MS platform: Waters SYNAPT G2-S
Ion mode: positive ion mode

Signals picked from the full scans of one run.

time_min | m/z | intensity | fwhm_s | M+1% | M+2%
23.00 | 368.428 | 3.5e2 | 3 | - | -
23.01 | 514.292 | 3.6e2 | 4 | - | -
23.01 | 761.547 | 2.7e2 | 4 | - | -
23.01 | 703.554 | 3.4e2 | 3 | - | -
23.01 | 848.519 | 2.7e2 | 7 | 54 | -
23.01 | 365.144 | 2.6e2 | 1 | - | -
23.02 | 654.407 | 4.8e2 | 2 | - | -
23.02 | 325.216 | 4.5e2 | 4 | - | -
23.02 | 262.984 | 3.6e2 | 12 | - | -
23.02 | 369.247 | 2.8e2 | 3 | - | -
23.02 | 461.279 | 4.8e2 | 2 | - | -
23.02 | 1054.359 | 4.8e2 | 15 | - | -
23.02 | 463.314 | 4.1e2 | 4 | - | -
23.02 | 1024.617 | 3.9e2 | 1 | - | -
23.02 | 457.354 | 3.2e2 | 3 | - | -
23.02 | 198.163 | 3.2e2 | 1 | - | -
23.02 | 306.230 | 2.9e2 | 1 | - | -
23.02 | 727.424 | 5.1e2 | 2 | - | -
23.02 | 429.284 | 3.6e2 | 3 | - | -
23.02 | 199.183 | 2.9e2 | 4 | - | -
23.02 | 541.456 | 2.6e2 | 4 | - | -
23.03 | 389.292 | 3.4e2 | 4 | - | -
23.03 | 1069.656 | 2.6e2 | 2 | - | -
23.03 | 196.920 | 2.5e2 | 1 | - | -
23.03 | 394.321 | 4.3e2 | 3 | - | -
23.03 | 361.369 | 4.1e2 | 2 | - | -
23.03 | 365.138 | 4.1e2 | 2 | - | -
23.03 | 716.559 | 3.4e2 | 6 | - | -
23.03 | 609.883 | 2.6e2 | 6 | - | -
23.03 | 561.334 | 2.6e2 | 3 | - | -
23.03 | 611.362 | 3.0e2 | 1 | - | -
23.04 | 937.582 | 3.0e2 | 3 | - | -
23.04 | 431.315 | 2.5e2 | 6 | - | -
23.05 | 951.396 | 5.0e2 | 7 | - | -
23.05 | 337.360 | 4.9e2 | 6 | - | -
23.05 | 465.397 | 3.1e2 | 4 | - | -
23.05 | 577.309 | 2.6e2 | 3 | - | -
23.06 | 337.287 | 4.2e2 | 3 | - | -
23.06 | 558.329 | 3.8e2 | 2 | - | -
23.06 | 609.383 | 3.4e2 | 5 | - | -
23.06 | 308.712 | 3.4e2 | 4 | - | -
23.06 | 605.399 | 2.7e2 | 5 | - | -
23.06 | 438.383 | 2.7e2 | 3 | - | -
23.06 | 577.328 | 2.5e2 | 2 | - | -
23.06 | 980.605 | 4.5e2 | 6 | - | -
23.06 | 1033.371 | 3.4e2 | 1 | - | -
23.06 | 479.374 | 2.9e2 | 5 | - | -
23.06 | 936.571 | 4.8e2 | 4 | - | -
23.06 | 503.298 | 4.8e2 | 3 | - | -
23.06 | 806.557 | 4.0e2 | 2 | - | -
23.06 | 560.332 | 3.3e2 | 4 | - | -
23.06 | 399.360 | 3.2e2 | 6 | - | -
23.06 | 1052.352 | 3.0e2 | 3 | - | -
23.06 | 866.202 | 2.6e2 | 9 | - | -
23.07 | 558.322 | 4.3e2 | 1 | - | -
23.07 | 617.331 | 3.7e2 | 3 | - | -
23.07 | 1156.719 | 2.6e2 | 2 | - | -
23.08 | 386.751 | 3.3e2 | 5 | - | -
23.08 | 561.339 | 3.1e2 | 3 | - | -
23.08 | 487.329 | 4.4e2 | 9 | - | -
23.08 | 1052.338 | 4.7e2 | 4 | 60 | -
23.08 | 421.240 | 3.0e2 | 6 | - | -
23.08 | 399.366 | 2.9e2 | 3 | - | -
23.08 | 142.036 | 2.9e2 | 13 | - | -
23.08 | 760.586 | 2.6e2 | 3 | - | -
23.09 | 421.320 | 4.2e2 | 3 | - | -
23.09 | 413.270 | 4.2e2 | 16 | - | -
23.09 | 565.359 | 4.0e2 | 3 | - | -
23.09 | 615.487 | 3.1e2 | 2 | - | -
23.09 | 463.309 | 3.0e2 | 7 | - | -
23.09 | 477.268 | 2.9e2 | 4 | - | -
23.09 | 157.135 | 2.7e2 | 2 | - | -
23.10 | 489.263 | 2.7e2 | 1 | - | -
23.10 | 279.096 | 3.4e2 | 2 | - | -
23.10 | 1113.684 | 3.3e2 | 6 | - | -
23.10 | 543.326 | 2.9e2 | 2 | - | -
23.10 | 413.277 | 2.7e2 | 2 | - | -
23.10 | 468.396 | 2.6e2 | 2 | - | -
23.11 | 806.551 | 4.8e2 | 12 | - | -
23.11 | 762.523 | 4.4e2 | 7 | - | -
23.11 | 327.376 | 3.8e2 | 8 | - | -
23.11 | 727.424 | 3.2e2 | 4 | - | -
23.11 | 506.275 | 3.2e2 | 2 | - | -
23.11 | 290.894 | 2.8e2 | 2 | - | -
23.11 | 672.527 | 4.5e2 | 7 | - | -
23.11 | 352.240 | 4.3e2 | 2 | - | -
23.11 | 325.215 | 3.5e2 | 9 | - | -
23.11 | 571.320 | 3.1e2 | 3 | - | -
23.11 | 313.570 | 2.8e2 | 3 | - | -
23.11 | 330.257 | 2.8e2 | 13 | - | -
23.11 | 320.576 | 3.1e2 | 4 | - | -
23.12 | 482.373 | 5.1e2 | 6 | - | -
23.12 | 443.336 | 4.3e2 | 8 | - | -
23.12 | 584.484 | 3.9e2 | 2 | - | -
23.12 | 296.299 | 3.1e2 | 2 | - | -
23.12 | 878.645 | 3.1e2 | 5 | - | -
23.12 | 180.981 | 3.2e2 | 11 | - | -
23.14 | 747.569 | 4.2e2 | 12 | - | -
23.14 | 504.318 | 3.8e2 | 7 | - | -
23.14 | 503.286 | 3.0e2 | 12 | - | -
